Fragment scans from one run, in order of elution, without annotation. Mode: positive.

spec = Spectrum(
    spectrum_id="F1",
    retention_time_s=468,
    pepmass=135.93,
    mz_array=[136.02, 121.14, 119.93, 119.01, 118.14, 117.49, 115.41, 107.89, 106.86, 93.95, 92.89, 79.03],
    intensity_array=[999, 77, 24, 16, 45, 75, 21, 314, 397, 56, 116, 30]
)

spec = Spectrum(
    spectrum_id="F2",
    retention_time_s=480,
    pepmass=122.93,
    mz_array=[122.96, 104.78, 102.42, 94.88, 92.86, 80.81, 78.89, 66.69, 56.82],
    intensity_array=[999, 41, 46, 342, 11, 262, 83, 56, 29]
)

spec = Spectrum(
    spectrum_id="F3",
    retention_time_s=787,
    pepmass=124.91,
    mz_array=[125.01, 106.88, 96.92, 82.81, 80.89, 78.90, 68.93],
    intensity_array=[129, 999, 332, 111, 35, 23, 40]
)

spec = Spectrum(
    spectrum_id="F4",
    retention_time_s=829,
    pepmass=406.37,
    mz_array=[396.99, 389.10, 384.17, 371.43, 362.20, 353.01, 327.00, 321.40, 309.03, 283.15, 264.97, 243.98, 243.02, 227.06, 221.66, 220.98, 199.02, 191.31, 176.85, 168.03, 155.00, 132.98],
    intensity_array=[67, 36, 246, 32, 86, 46, 21, 25, 48, 33, 214, 20, 336, 62, 44, 999, 729, 27, 648, 24, 218, 349]
)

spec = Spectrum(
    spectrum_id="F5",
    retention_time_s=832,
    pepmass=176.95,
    mz_array=[176.88, 168.11, 161.98, 159.01, 155.03, 148.94, 146.09, 144.90, 135.97, 134.91, 132.93, 131.02, 123.97, 121.01, 119.01, 116.92, 107.03, 101.84, 94.83, 88.87],
    intensity_array=[82, 23, 44, 322, 105, 270, 76, 659, 22, 150, 557, 71, 116, 126, 42, 34, 24, 89, 40, 999]
)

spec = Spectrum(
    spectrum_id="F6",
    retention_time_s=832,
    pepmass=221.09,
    mz_array=[203.13, 199.14, 192.96, 185.15, 179.13, 176.96, 175.07, 167.97, 164.89, 162.90, 160.99, 154.88, 147.06, 145.96, 134.97, 132.98, 123.94, 111.02, 101.86, 88.91],
    intensity_array=[182, 39, 32, 23, 38, 999, 48, 36, 26, 24, 27, 575, 21, 53, 33, 468, 79, 44, 38, 62]
)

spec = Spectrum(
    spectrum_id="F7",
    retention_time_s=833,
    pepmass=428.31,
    mz_array=[419.12, 415.08, 410.08, 406.11, 397.16, 392.22, 384.23, 371.22, 362.16, 356.31, 353.21, 339.91, 316.01, 314.04, 309.05, 297.93, 266.01, 265.10, 256.18, 242.98, 239.07, 221.07, 220.42, 203.03, 198.99, 194.97, 185.96, 185.04, 177.02, 168.01, 154.93, 145.89, 133.03, 130.86],
    intensity_array=[36, 35, 97, 135, 42, 30, 139, 50, 21, 30, 94, 58, 63, 28, 115, 35, 29, 180, 21, 795, 48, 999, 43, 27, 834, 32, 32, 123, 660, 30, 329, 52, 496, 20]
)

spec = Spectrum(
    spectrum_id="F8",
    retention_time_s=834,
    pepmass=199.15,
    mz_array=[190.55, 189.93, 181.07, 177.83, 176.98, 171.02, 169.25, 167.96, 163.03, 158.10, 157.10, 156.08, 155.46, 154.81, 153.01, 145.97, 141.07, 138.91, 132.91, 127.05, 123.91, 110.83, 101.74, 88.97, 79.90],
    intensity_array=[21, 25, 260, 21, 350, 126, 38, 398, 50, 102, 53, 28, 53, 913, 79, 191, 49, 40, 999, 30, 386, 81, 299, 244, 172]
)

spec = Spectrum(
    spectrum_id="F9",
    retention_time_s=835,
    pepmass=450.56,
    mz_array=[441.91, 441.29, 440.45, 436.25, 433.16, 432.16, 428.26, 415.29, 407.18, 406.31, 397.14, 393.01, 391.46, 384.15, 371.39, 354.19, 353.23, 316.90, 315.41, 308.86, 287.34, 264.96, 245.02, 243.03, 221.63, 220.91, 203.03, 199.78, 199.08, 195.10, 177.69, 176.90, 175.12, 168.02, 154.93, 132.93],
    intensity_array=[52, 90, 81, 49, 302, 113, 171, 172, 64, 337, 300, 50, 52, 57, 99, 97, 100, 96, 51, 70, 85, 156, 58, 680, 94, 999, 99, 91, 935, 76, 66, 889, 50, 128, 407, 331]
)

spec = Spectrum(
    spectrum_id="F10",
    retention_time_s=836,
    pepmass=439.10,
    mz_array=[430.40, 429.70, 422.49, 421.21, 417.30, 395.20, 379.18, 377.17, 375.10, 363.77, 353.28, 347.22, 319.91, 305.15, 298.17, 288.97, 277.11, 275.97, 267.36, 265.35, 261.09, 258.95, 254.03, 232.03, 227.10, 220.94, 217.01, 210.05, 201.42, 188.05, 186.99, 177.01, 165.99, 155.61, 143.89, 132.98],
    intensity_array=[108, 198, 29, 57, 223, 452, 24, 55, 23, 25, 41, 25, 26, 38, 43, 26, 33, 205, 27, 25, 84, 26, 471, 999, 31, 64, 66, 663, 26, 558, 24, 150, 247, 32, 129, 128]
)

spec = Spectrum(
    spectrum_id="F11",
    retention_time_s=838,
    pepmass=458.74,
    mz_array=[450.23, 441.15, 440.06, 436.66, 428.26, 414.40, 406.40, 405.68, 392.29, 353.09, 309.10, 287.03, 273.59, 264.97, 251.43, 243.03, 229.51, 221.08, 199.06, 177.04, 133.03],
    intensity_array=[999, 47, 32, 60, 61, 39, 64, 37, 21, 40, 23, 53, 54, 146, 65, 140, 66, 156, 120, 66, 27]
)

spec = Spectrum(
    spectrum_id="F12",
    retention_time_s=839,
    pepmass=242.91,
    mz_array=[228.12, 227.10, 225.09, 224.01, 221.06, 214.95, 199.03, 196.95, 187.11, 186.21, 184.89, 177.07, 169.87, 155.01, 142.69, 139.93, 132.95, 109.04],
    intensity_array=[27, 56, 224, 113, 33, 56, 999, 40, 23, 27, 33, 198, 24, 115, 29, 63, 59, 37]
)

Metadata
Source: Echinacea purpurea
Mass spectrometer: LTQ XL
Sample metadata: material: root extract
Dataset: Analysis of botanicals and botanical supplements by LC-MS/MS-based molecular networking: approaches for annotating plant metabolites and authentication
